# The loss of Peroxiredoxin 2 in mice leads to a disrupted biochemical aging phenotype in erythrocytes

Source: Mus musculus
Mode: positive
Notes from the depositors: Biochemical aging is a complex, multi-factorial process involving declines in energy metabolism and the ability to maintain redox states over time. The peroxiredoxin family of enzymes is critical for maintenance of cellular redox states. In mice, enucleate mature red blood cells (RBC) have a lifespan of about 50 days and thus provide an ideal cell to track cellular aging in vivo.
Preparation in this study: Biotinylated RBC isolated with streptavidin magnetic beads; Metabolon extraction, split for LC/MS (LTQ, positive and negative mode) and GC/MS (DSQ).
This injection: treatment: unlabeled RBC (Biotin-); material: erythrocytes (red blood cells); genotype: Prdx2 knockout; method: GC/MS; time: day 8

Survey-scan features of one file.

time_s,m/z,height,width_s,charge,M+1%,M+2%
181,166.8,5.3e5,1,-,-,-
182,221.1,7.8e7,1,1,21,12
182,205.1,5.3e6,1,-,-,-
182,206.1,1.5e6,1,-,-,-
182,207.1,1.4e6,1,-,-,-
182,95.1,1.2e6,1,-,-,-
182,204.0,5.1e5,2,-,-,-
183,220.1,1.1e6,2,-,-,-
186,187.3,4.5e5,3,-,-,-
186,130.1,4.2e6,1,-,-,-
186,144.1,1.5e6,1,-,-,-
187,129.4,4.3e5,2,-,-,-
188,244.1,6.9e5,1,1,25,10
188,151.1,1.7e6,1,1,17,-
189,58.1,2.1e6,1,-,-,-
190,181.1,5.3e5,1,1,8,-
190,146.1,4.6e5,2,-,-,-
190,147.1,8.0e6,1,1,16,8
190,153.0,4.5e6,1,1,19,-
190,155.0,1.9e6,1,1,10,5
190,66.1,6.9e5,1,-,-,-
190,55.1,6.8e5,2,-,-,-
190,131.1,5.7e5,1,-,-,-
190,145.7,4.1e5,2,-,-,-
191,74.1,4.5e6,1,-,-,-
191,89.1,1.1e6,1,-,-,-
191,56.1,4.4e5,2,-,-,-
192,116.1,9.4e5,1,-,-,-
192,71.9,7.1e5,2,-,-,-
195,97.1,6.7e5,1,1,10,-
195,69.0,5.3e5,2,-,-,-
197,56.1,1.0e6,1,-,-,-
197,69.0,8.2e5,1,-,-,-
197,144.2,4.9e5,1,-,-,-
198,204.1,4.8e5,2,-,-,-
198,59.1,4.6e5,2,-,-,-
198,89.0,1.3e6,2,1,10,6
201,143.1,4.7e5,1,-,-,-
202,146.0,4.8e5,1,-,-,-
202,147.1,1.0e7,1,1,15,7
